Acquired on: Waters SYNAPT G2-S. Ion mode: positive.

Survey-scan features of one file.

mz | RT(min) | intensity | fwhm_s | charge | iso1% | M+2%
181.933 | 1.57 | 6.8e2 | 28 | - | - | -
144.993 | 1.57 | 4.8e2 | 40 | - | - | -
237.935 | 1.57 | 3.2e2 | 25 | - | - | -
141.984 | 1.57 | 3.0e2 | 36 | - | - | -
339.068 | 1.64 | 1.6e3 | 20 | - | - | -
167.918 | 1.64 | 8.4e2 | 31 | - | - | -
209.929 | 1.64 | 6.5e2 | 28 | - | - | -
226.069 | 1.70 | 1.6e3 | 16 | - | - | -
229.068 | 1.70 | 1.5e3 | 42 | - | - | -
131.051 | 1.78 | 1.7e3 | 29 | - | - | -
156.103 | 1.78 | 1.3e3 | 25 | - | - | -
311.074 | 1.84 | 1.7e3 | 17 | - | - | -
159.030 | 1.84 | 1.3e3 | 13 | - | - | -
316.082 | 1.92 | 1.6e3 | 29 | - | - | -
413.106 | 1.92 | 1.6e3 | 20 | - | - | -
297.096 | 1.92 | 1.6e3 | 32 | - | - | -
186.021 | 1.92 | 1.5e3 | 25 | - | - | -
213.073 | 1.92 | 1.0e3 | 45 | - | - | -
113.987 | 1.92 | 1.0e3 | 89 | - | - | -
289.126 | 1.92 | 9.4e2 | 24 | - | - | -
128.071 | 1.92 | 8.3e2 | 24 | - | - | -
138.056 | 1.92 | 5.8e2 | 48 | - | - | -
169.050 | 1.98 | 9.2e2 | 20 | - | - | -
125.060 | 1.98 | 9.2e2 | 42 | - | - | -
210.113 | 2.04 | 1.6e3 | 20 | - | - | -
285.093 | 2.04 | 1.5e3 | 32 | - | - | -
169.134 | 2.04 | 1.5e3 | 24 | - | - | -
439.123 | 2.04 | 1.3e3 | 25 | - | - | -
225.074 | 2.12 | 1.7e3 | 49 | - | - | -
443.153 | 2.12 | 1.7e3 | 42 | - | - | -
193.048 | 2.12 | 1.1e3 | 29 | - | - | -
299.146 | 2.12 | 8.6e2 | 45 | - | - | -
313.126 | 2.18 | 1.7e3 | 17 | - | - | -
152.071 | 2.18 | 1.7e3 | 29 | - | - | -
179.070 | 2.18 | 1.6e3 | 49 | - | - | -
205.123 | 2.18 | 9.9e2 | 40 | - | - | -
161.097 | 2.26 | 1.7e3 | 29 | - | - | -
227.090 | 2.26 | 1.7e3 | 34 | - | - | -
343.139 | 2.26 | 1.7e3 | 49 | - | - | -
265.142 | 2.26 | 1.7e3 | 29 | - | - | -
189.091 | 2.26 | 1.2e3 | 32 | - | - | -
133.065 | 2.26 | 1.1e3 | 57 | - | - | -
225.125 | 2.26 | 9.5e2 | 49 | - | - | -
295.152 | 2.32 | 1.7e3 | 49 | - | - | -
185.023 | 2.32 | 1.7e3 | 37 | - | - | -
441.139 | 2.32 | 1.3e3 | 37 | - | - | -
355.136 | 2.40 | 1.4e3 | 15 | - | - | -
301.078 | 2.40 | 1.4e3 | 32 | - | - | -
181.086 | 2.40 | 1.2e3 | 72 | - | - | -
185.117 | 2.40 | 1.2e3 | 45 | - | - | -
353.158 | 2.40 | 1.2e3 | 37 | - | - | -
253.143 | 2.40 | 1.1e3 | 37 | - | - | -
378.170 | 2.40 | 1.0e3 | 24 | - | - | -
315.141 | 2.40 | 8.9e2 | 42 | - | - | -
173.133 | 2.40 | 8.1e2 | 49 | - | - | -
311.184 | 2.46 | 1.4e3 | 24 | - | - | -
283.152 | 2.46 | 1.2e3 | 33 | - | - | -
453.171 | 2.52 | 1.1e3 | 29 | - | - | -
109.102 | 2.52 | 7.2e2 | 70 | - | - | -
177.092 | 2.52 | 6.1e2 | 28 | - | - | -
217.124 | 2.52 | 5.6e2 | 57 | - | - | -
143.086 | 2.52 | 4.1e2 | 57 | - | - | -
269.137 | 2.60 | 1.7e3 | 45 | - | - | -
371.131 | 2.60 | 1.5e3 | 42 | - | - | -
293.137 | 2.60 | 1.4e3 | 60 | - | - | -
413.147 | 2.60 | 1.4e3 | 28 | - | - | -
413.180 | 2.60 | 1.1e3 | 17 | - | - | -
291.122 | 2.60 | 1.1e3 | 24 | - | - | -
193.086 | 2.60 | 1.1e3 | 45 | - | - | -
203.070 | 2.60 | 8.2e2 | 44 | - | - | -
195.102 | 2.60 | 7.3e2 | 90 | - | - | -
465.174 | 2.60 | 6.3e2 | 20 | - | - | -
346.132 | 2.66 | 9.7e2 | 20 | - | - | -
199.181 | 2.66 | 3.8e2 | 37 | - | - | -
207.138 | 2.74 | 1.6e3 | 21 | - | - | -
189.128 | 2.74 | 9.8e2 | 28 | - | - | -
355.174 | 2.74 | 6.6e2 | 37 | - | - | -
414.270 | 2.74 | 6.1e2 | 56 | - | - | -
173.097 | 2.74 | 5.4e2 | 17 | - | - | -
219.175 | 2.74 | 5.1e2 | 41 | - | - | -
445.167 | 2.79 | 1.5e3 | 33 | - | - | -
293.144 | 2.79 | 1.5e3 | 37 | - | - | -
159.118 | 2.79 | 1.1e3 | 57 | - | - | -
455.191 | 2.79 | 7.4e2 | 20 | - | - | -
233.154 | 2.79 | 4.6e2 | 21 | - | - | -
239.127 | 2.87 | 1.7e3 | 15 | - | - | -
197.081 | 2.87 | 1.5e3 | 20 | - | - | -
191.070 | 2.87 | 9.4e2 | 32 | - | - | -
237.112 | 2.87 | 5.3e2 | 20 | - | - | -
111.082 | 2.93 | 1.5e3 | 28 | - | - | -
297.132 | 2.93 | 9.1e2 | 32 | - | - | -
274.107 | 2.93 | 8.5e2 | 40 | - | - | -
388.233 | 2.99 | 1.2e3 | 32 | - | - | -
430.056 | 2.99 | 1.0e3 | 12 | - | - | -
451.160 | 2.99 | 9.4e2 | 28 | - | - | -
307.153 | 2.99 | 7.4e2 | 61 | - | - | -
169.123 | 2.99 | 7.3e2 | 25 | - | - | -
255.120 | 2.99 | 6.2e2 | 25 | - | - | -
405.118 | 3.07 | 9.9e2 | 70 | - | - | -
323.147 | 3.07 | 5.6e2 | 45 | - | - | -
282.222 | 3.07 | 3.9e2 | 175 | - | - | -
469.170 | 3.13 | 1.4e3 | 37 | - | - | -
399.166 | 3.13 | 1.4e3 | 25 | - | - | -
319.133 | 3.13 | 1.3e3 | 21 | - | - | -
243.121 | 3.13 | 1.3e3 | 16 | - | - | -
421.149 | 3.13 | 7.9e2 | 28 | - | - | -
416.078 | 3.13 | 5.8e2 | 41 | - | - | -
371.131 | 3.13 | 4.1e2 | 16 | - | - | -
187.112 | 3.21 | 1.4e3 | 32 | - | - | -
465.169 | 3.21 | 1.2e3 | 20 | - | - | -
201.128 | 3.21 | 1.0e3 | 25 | - | - | -
374.255 | 3.21 | 9.5e2 | 36 | - | - | -
299.087 | 3.21 | 5.8e2 | 36 | - | - | -
157.101 | 3.21 | 4.2e2 | 28 | - | - | -
203.145 | 3.21 | 3.8e2 | 45 | - | - | -
160.097 | 3.21 | 3.5e2 | 108 | - | - | -
132.081 | 3.27 | 8.1e2 | 15 | - | - | -
231.103 | 3.27 | 5.7e2 | 32 | - | - | -
159.082 | 3.27 | 4.1e2 | 20 | - | - | -
234.083 | 3.27 | 3.7e2 | 28 | - | - | -
102.014 | 3.27 | 3.4e2 | 81 | - | - | -
448.254 | 3.34 | 8.7e2 | 20 | - | - | -
233.153 | 3.40 | 1.3e3 | 16 | - | - | -
229.142 | 3.40 | 1.1e3 | 28 | - | - | -
337.162 | 3.40 | 9.3e2 | 25 | - | - | -
233.077 | 3.40 | 8.7e2 | 28 | - | - | -
291.122 | 3.40 | 8.5e2 | 15 | - | - | -
215.144 | 3.40 | 7.3e2 | 41 | - | - | -
263.128 | 3.40 | 7.0e2 | 53 | - | - | -
325.058 | 3.40 | 5.3e2 | 61 | - | - | -
309.180 | 3.40 | 4.0e2 | 76 | - | - | -
149.907 | 3.40 | 3.7e2 | 60 | - | - | -
193.917 | 3.40 | 3.5e2 | 51 | - | - | -
133.913 | 3.40 | 2.3e2 | 28 | - | - | -
136.932 | 3.46 | 1.4e3 | 222 | - | - | -
142.967 | 3.46 | 1.1e3 | 72 | - | - | -
237.044 | 3.46 | 4.2e2 | 33 | - | - | -
279.123 | 3.54 | 7.9e2 | 28 | - | - | -
275.127 | 3.54 | 6.5e2 | 45 | - | - | -
469.177 | 3.54 | 5.3e2 | 25 | - | - | -
270.908 | 3.54 | 4.1e2 | 23 | - | - | -
285.131 | 3.60 | 1.3e3 | 20 | - | - | -
309.169 | 3.60 | 6.5e2 | 56 | - | - | -
201.164 | 3.60 | 4.5e2 | 23 | - | - | -
191.934 | 3.60 | 4.3e2 | 35 | - | - | -
214.919 | 3.60 | 4.1e2 | 64 | - | - | -
193.932 | 3.60 | 3.2e2 | 32 | - | - | -
401.142 | 3.68 | 1.7e3 | 25 | - | - | -
407.168 | 3.68 | 1.3e3 | 20 | - | - | -
231.100 | 3.68 | 8.3e2 | 25 | - | - | -
515.078 | 3.68 | 6.4e2 | 32 | - | - | -
221.117 | 3.68 | 6.3e2 | 20 | - | - | -
153.056 | 3.68 | 6.2e2 | 45 | - | - | -
287.917 | 3.68 | 5.2e2 | 116 | - | - | -
229.121 | 3.68 | 4.8e2 | 32 | - | - | -
201.888 | 3.68 | 2.6e2 | 41 | - | - | -
445.148 | 3.68 | 2.3e2 | 23 | - | - | -
183.102 | 3.73 | 1.4e3 | 21 | - | - | -
121.102 | 3.73 | 1.3e3 | 25 | - | - | -
165.055 | 3.73 | 1.1e3 | 33 | - | - | -
197.914 | 3.73 | 4.7e2 | 28 | - | - | -
247.092 | 3.73 | 3.8e2 | 40 | - | - | -
170.997 | 3.73 | 3.1e2 | 28 | - | - | -
189.092 | 3.81 | 1.6e3 | 20 | - | - | -
313.162 | 3.81 | 1.4e3 | 23 | - | - | -
167.107 | 3.81 | 1.4e3 | 15 | - | - | -
273.113 | 3.81 | 5.4e2 | 28 | - | - | -
431.129 | 3.81 | 4.2e2 | 32 | - | - | -
177.091 | 3.81 | 3.7e2 | 40 | - | - | -
335.148 | 3.81 | 3.4e2 | 52 | - | - | -
247.891 | 3.81 | 2.9e2 | 36 | - | - | -
307.860 | 3.81 | 2.2e2 | 28 | - | - | -
423.128 | 3.87 | 1.3e3 | 28 | 1 | 23 | -
213.024 | 3.87 | 1.2e3 | 28 | - | - | -
223.097 | 3.87 | 9.3e2 | 44 | - | - | -
295.117 | 3.87 | 6.3e2 | 28 | - | - | -
501.258 | 3.87 | 3.6e2 | 23 | - | - | -
249.111 | 3.93 | 1.7e3 | 41 | - | - | -
326.197 | 3.93 | 1.4e3 | 28 | - | - | -
187.127 | 3.93 | 6.1e2 | 121 | - | - | -
141.020 | 3.93 | 5.3e2 | 61 | - | - | -
214.986 | 3.93 | 5.0e2 | 28 | - | - | -
205.085 | 3.93 | 4.5e2 | 96 | - | - | -
465.133 | 3.93 | 4.4e2 | 48 | - | - | -
401.061 | 3.93 | 4.3e2 | 20 | - | - | -
116.952 | 4.01 | 2.8e2 | 48 | - | - | -
351.142 | 4.06 | 1.5e3 | 32 | - | - | -
471.183 | 4.06 | 1.3e3 | 16 | - | - | -
179.065 | 4.06 | 9.9e2 | 20 | - | - | -
455.190 | 4.06 | 7.6e2 | 25 | - | - | -
286.922 | 4.06 | 4.7e2 | 64 | - | - | -
474.203 | 4.06 | 3.0e2 | 28 | - | - | -
182.059 | 4.14 | 1.3e3 | 160 | - | - | -
142.967 | 4.14 | 7.9e2 | 56 | - | - | -
523.254 | 4.14 | 7.4e2 | 32 | - | - | -
156.891 | 4.14 | 4.2e2 | 124 | - | - | -
192.930 | 4.14 | 3.6e2 | 20 | - | - | -
523.272 | 4.20 | 5.9e2 | 28 | - | - | -
353.118 | 4.20 | 5.4e2 | 28 | - | - | -
124.956 | 4.20 | 4.5e2 | 180 | - | - | -
138.055 | 4.20 | 3.2e2 | 35 | - | - | -
131.086 | 4.28 | 1.5e3 | 15 | - | - | -
128.063 | 4.28 | 1.4e3 | 25 | - | - | -
459.119 | 4.28 | 1.3e3 | 28 | - | - | -
232.998 | 4.28 | 1.3e3 | 32 | - | - | -
159.030 | 4.28 | 1.3e3 | 33 | - | - | -
205.123 | 4.28 | 1.2e3 | 28 | - | - | -
132.081 | 4.28 | 1.2e3 | 23 | - | - | -
183.118 | 4.28 | 1.1e3 | 32 | - | - | -
235.096 | 4.28 | 1.1e3 | 40 | - | - | -
273.077 | 4.28 | 1.1e3 | 23 | - | - | -
141.070 | 4.28 | 9.8e2 | 40 | - | - | -
109.102 | 4.28 | 9.4e2 | 12 | - | - | -
145.065 | 4.28 | 9.1e2 | 28 | - | - | -
189.128 | 4.28 | 8.9e2 | 32 | - | - | -
253.107 | 4.28 | 8.2e2 | 23 | - | - | -
237.149 | 4.28 | 8.0e2 | 28 | - | - | -
115.055 | 4.28 | 7.8e2 | 41 | - | - | -
179.107 | 4.28 | 7.3e2 | 15 | - | - | -
217.123 | 4.28 | 7.1e2 | 36 | - | - | -
181.123 | 4.28 | 7.1e2 | 28 | - | - | -
113.941 | 4.28 | 6.0e2 | 52 | - | - | -
151.113 | 4.28 | 4.8e2 | 40 | - | - | -
110.976 | 4.28 | 4.6e2 | 108 | - | - | -
236.170 | 4.28 | 3.8e2 | 73 | - | - | -
385.149 | 4.34 | 1.7e3 | 20 | - | - | -
177.128 | 4.34 | 1.5e3 | 33 | - | - | -
221.079 | 4.34 | 8.8e2 | 28 | - | - | -
154.967 | 4.34 | 7.3e2 | 28 | - | - | -
281.138 | 4.34 | 4.9e2 | 23 | - | - | -
367.106 | 4.34 | 4.7e2 | 32 | - | - | -
149.133 | 4.40 | 1.7e3 | 20 | - | - | -
195.139 | 4.40 | 1.1e3 | 28 | - | - | -
191.108 | 4.40 | 8.4e2 | 32 | - | - | -
101.941 | 4.40 | 4.4e2 | 173 | - | - | -
302.079 | 4.40 | 3.5e2 | 45 | - | - | -
251.096 | 4.40 | 3.4e2 | 28 | - | - | -
126.972 | 4.48 | 1.6e3 | 185 | - | - | -
301.161 | 4.48 | 1.0e3 | 23 | - | - | -
309.168 | 4.48 | 7.0e2 | 20 | - | - | -
233.154 | 4.48 | 6.1e2 | 45 | - | - | -
275.125 | 4.48 | 6.0e2 | 36 | - | - | -
111.969 | 4.48 | 4.2e2 | 140 | - | - | -
175.113 | 4.54 | 1.1e3 | 36 | - | - | -
457.204 | 4.61 | 1.1e3 | 28 | - | - | -
235.132 | 4.61 | 1.0e3 | 20 | - | - | -
231.099 | 4.61 | 4.8e2 | 64 | - | - | -
325.055 | 4.61 | 4.4e2 | 33 | - | - | -
124.966 | 4.61 | 2.3e2 | 59 | - | - | -
192.949 | 4.67 | 1.3e3 | 168 | - | - | -
291.120 | 4.67 | 1.1e3 | 20 | - | - | -
214.988 | 4.67 | 4.7e2 | 36 | - | - | -
191.143 | 4.75 | 1.1e3 | 25 | - | - | -
373.151 | 4.75 | 6.9e2 | 36 | - | - | -
247.097 | 4.75 | 5.8e2 | 16 | - | - | -
223.907 | 4.75 | 4.9e2 | 119 | - | - | -
197.916 | 4.75 | 4.0e2 | 23 | - | - | -
193.932 | 4.75 | 2.7e2 | 56 | - | - | -
129.016 | 4.75 | 2.2e2 | 23 | - | - | -
112.957 | 4.81 | 1.7e3 | 99 | - | - | -
158.962 | 4.81 | 1.2e3 | 112 | - | - | -
413.142 | 4.81 | 1.0e3 | 12 | - | - | -
142.967 | 4.81 | 1.0e3 | 92 | - | - | -
131.951 | 4.81 | 8.7e2 | 144 | - | - | -
291.158 | 4.81 | 7.2e2 | 31 | - | - | -
537.231 | 4.87 | 1.6e3 | 16 | - | - | -
151.923 | 4.87 | 1.6e3 | 96 | - | - | -
165.091 | 4.87 | 1.5e3 | 25 | - | - | -
201.888 | 4.87 | 3.9e2 | 79 | - | - | -
179.063 | 4.87 | 2.6e2 | 40 | - | - | -
443.098 | 4.94 | 1.6e3 | 20 | - | - | -
453.210 | 4.94 | 1.5e3 | 44 | - | - | -
209.940 | 4.94 | 1.3e3 | 92 | - | - | -
196.977 | 4.94 | 1.1e3 | 25 | - | - | -
285.075 | 4.94 | 9.8e2 | 28 | - | - | -
152.986 | 4.94 | 7.1e2 | 20 | - | - | -
545.286 | 4.94 | 4.7e2 | 48 | - | - | -
219.032 | 4.94 | 4.5e2 | 23 | - | - | -
306.097 | 4.94 | 3.9e2 | 28 | - | - | -
177.960 | 4.94 | 3.0e2 | 67 | - | - | -
332.096 | 4.94 | 2.7e2 | 31 | - | - | -
219.929 | 4.94 | 2.7e2 | 44 | - | - | -
192.937 | 4.94 | 2.2e2 | 23 | - | - | -
215.015 | 4.94 | 2.0e2 | 40 | - | - | -
234.862 | 4.94 | 1.6e2 | 23 | - | - | -
370.222 | 5.00 | 1.5e3 | 25 | - | - | -
286.921 | 5.00 | 9.4e2 | 84 | - | - | -
149.097 | 5.00 | 7.0e2 | 25 | - | - | -
116.976 | 5.00 | 2.8e2 | 109 | - | - | -
185.929 | 5.00 | 2.5e2 | 59 | - | - | -
196.913 | 5.08 | 5.5e2 | 120 | - | - | -
102.014 | 5.08 | 4.6e2 | 69 | - | - | -
307.862 | 5.08 | 4.2e2 | 63 | - | - | -
192.930 | 5.08 | 3.9e2 | 56 | - | - | -
166.934 | 5.08 | 2.8e2 | 72 | - | - | -
197.912 | 5.08 | 2.4e2 | 25 | - | - | -
235.171 | 5.14 | 1.1e3 | 24 | - | - | -
316.211 | 5.14 | 9.0e2 | 12 | - | - | -
227.885 | 5.14 | 4.4e2 | 144 | - | - | -
207.112 | 5.14 | 4.4e2 | 112 | - | - | -
192.922 | 5.14 | 3.6e2 | 49 | - | - | -
116.952 | 5.14 | 3.3e2 | 84 | - | - | -
325.058 | 5.14 | 3.2e2 | 36 | - | - | -
149.024 | 5.14 | 3.2e2 | 36 | - | - | -
139.040 | 5.14 | 2.4e2 | 28 | - | - | -
210.944 | 5.14 | 2.2e2 | 48 | - | - | -
218.929 | 5.22 | 1.6e3 | 180 | - | - | -
236.940 | 5.22 | 1.6e3 | 89 | - | - | -
269.912 | 5.22 | 9.3e2 | 76 | - | - | -
409.151 | 5.22 | 9.1e2 | 36 | 1 | 34 | -
114.972 | 5.22 | 8.9e2 | 92 | - | - | -
309.938 | 5.22 | 8.6e2 | 92 | - | - | -
184.886 | 5.22 | 7.5e2 | 59 | - | - | -
399.164 | 5.22 | 5.3e2 | 56 | - | - | -
270.908 | 5.22 | 5.1e2 | 109 | - | - | -
150.915 | 5.22 | 4.1e2 | 77 | - | - | -
213.924 | 5.22 | 3.8e2 | 79 | - | - | -
250.900 | 5.27 | 1.4e3 | 168 | - | - | -
181.934 | 5.27 | 1.2e3 | 132 | - | - | -
141.960 | 5.27 | 1.1e3 | 204 | - | - | -
180.103 | 5.27 | 4.5e2 | 20 | - | - | -
156.043 | 5.27 | 4.1e2 | 56 | - | - | -
357.845 | 5.27 | 4.0e2 | 20 | - | - | -
195.931 | 5.27 | 3.2e2 | 52 | - | - | -
280.097 | 5.27 | 3.1e2 | 59 | - | - | -
131.963 | 5.27 | 2.8e2 | 67 | - | - | -
171.100 | 5.27 | 2.4e2 | 31 | - | - | -
209.928 | 5.33 | 8.9e2 | 132 | - | - | -
425.142 | 5.33 | 8.4e2 | 16 | - | - | -
179.918 | 5.33 | 6.1e2 | 56 | - | - | -
290.858 | 5.33 | 5.6e2 | 59 | - | - | -
124.087 | 5.33 | 4.3e2 | 152 | - | - | -
188.939 | 5.33 | 4.3e2 | 144 | - | - | -
193.950 | 5.33 | 2.5e2 | 20 | - | - | -
174.129 | 5.33 | 2.2e2 | 23 | - | - | -
223.095 | 5.41 | 1.5e3 | 40 | - | - | -
117.936 | 5.41 | 1.0e3 | 193 | - | - | -
239.060 | 5.41 | 9.7e2 | 35 | - | - | -
245.077 | 5.41 | 9.6e2 | 48 | - | - | -
254.025 | 5.41 | 6.2e2 | 24 | - | - | -
222.960 | 5.41 | 4.7e2 | 72 | - | - | -
193.917 | 5.41 | 3.8e2 | 59 | - | - | -
103.956 | 5.41 | 2.8e2 | 140 | - | - | -
250.956 | 5.41 | 2.6e2 | 36 | - | - | -
167.918 | 5.47 | 1.7e3 | 100 | - | - | -
130.967 | 5.47 | 1.5e3 | 97 | - | - | -
159.957 | 5.47 | 1.1e3 | 135 | - | - | -
401.179 | 5.47 | 1.0e3 | 28 | - | - | -
415.158 | 5.47 | 3.3e2 | 36 | - | - | -
102.955 | 5.47 | 2.5e2 | 36 | - | - | -
331.211 | 5.55 | 7.2e2 | 24 | - | - | -
231.135 | 5.55 | 6.9e2 | 20 | - | - | -
237.935 | 5.55 | 6.3e2 | 168 | - | - | -
567.297 | 5.55 | 5.4e2 | 20 | - | - | -
287.919 | 5.55 | 4.1e2 | 35 | - | - | -
197.908 | 5.55 | 3.7e2 | 24 | - | - | -
220.935 | 5.55 | 3.4e2 | 64 | - | - | -
110.009 | 5.55 | 2.6e2 | 79 | - | - | -
125.987 | 5.60 | 1.1e3 | 178 | - | - | -
195.138 | 5.60 | 6.0e2 | 28 | - | - | -
309.178 | 5.60 | 4.6e2 | 40 | - | - | -
149.134 | 5.60 | 3.1e2 | 36 | - | - | -
445.147 | 5.68 | 6.9e2 | 28 | - | - | -
269.911 | 5.68 | 6.8e2 | 36 | - | - | -
237.111 | 5.68 | 3.4e2 | 28 | - | - | -
177.902 | 5.68 | 2.9e2 | 31 | - | - | -
451.194 | 5.74 | 1.1e3 | 20 | - | - | -
125.097 | 5.74 | 1.1e3 | 32 | - | - | -
135.993 | 5.74 | 4.3e2 | 185 | - | - | -
486.235 | 5.80 | 7.3e2 | 36 | - | - | -
303.075 | 5.80 | 4.5e2 | 53 | - | - | -
313.132 | 5.80 | 2.9e2 | 25 | - | - | -
229.143 | 5.93 | 1.7e3 | 17 | - | - | -
411.200 | 5.93 | 1.6e3 | 25 | - | - | -
305.101 | 5.93 | 1.5e3 | 24 | - | - | -
479.152 | 5.93 | 1.5e3 | 20 | - | - | -
217.123 | 5.93 | 1.4e3 | 29 | - | - | -
245.117 | 5.93 | 1.3e3 | 25 | - | - | -
236.169 | 5.93 | 1.1e3 | 28 | - | - | -
254.142 | 5.93 | 6.3e2 | 35 | - | - | -
421.149 | 5.93 | 5.5e2 | 24 | - | - | -
247.168 | 5.93 | 3.4e2 | 36 | - | - | -
201.128 | 6.01 | 1.7e3 | 24 | - | - | -
281.137 | 6.01 | 1.5e3 | 54 | - | - | -
431.189 | 6.01 | 1.3e3 | 25 | - | - | -
225.110 | 6.01 | 1.0e3 | 25 | - | - | -
187.112 | 6.01 | 1.0e3 | 37 | - | - | -
255.157 | 6.01 | 6.5e2 | 33 | - | - | -
105.071 | 6.07 | 1.4e3 | 74 | - | - | -
177.113 | 6.07 | 5.6e2 | 45 | - | - | -
135.081 | 6.15 | 1.3e3 | 25 | - | - | -
499.216 | 6.15 | 9.4e2 | 32 | - | - | -
233.154 | 6.21 | 1.4e3 | 20 | - | - | -
167.107 | 6.21 | 1.1e3 | 37 | - | - | -
360.183 | 6.21 | 7.6e2 | 34 | - | - | -
181.086 | 6.27 | 1.2e3 | 25 | - | - | -
195.138 | 6.27 | 1.2e3 | 25 | - | - | -
259.133 | 6.27 | 1.1e3 | 44 | - | - | -
141.071 | 6.27 | 9.2e2 | 82 | - | - | -
239.164 | 6.27 | 8.1e2 | 44 | - | - | -
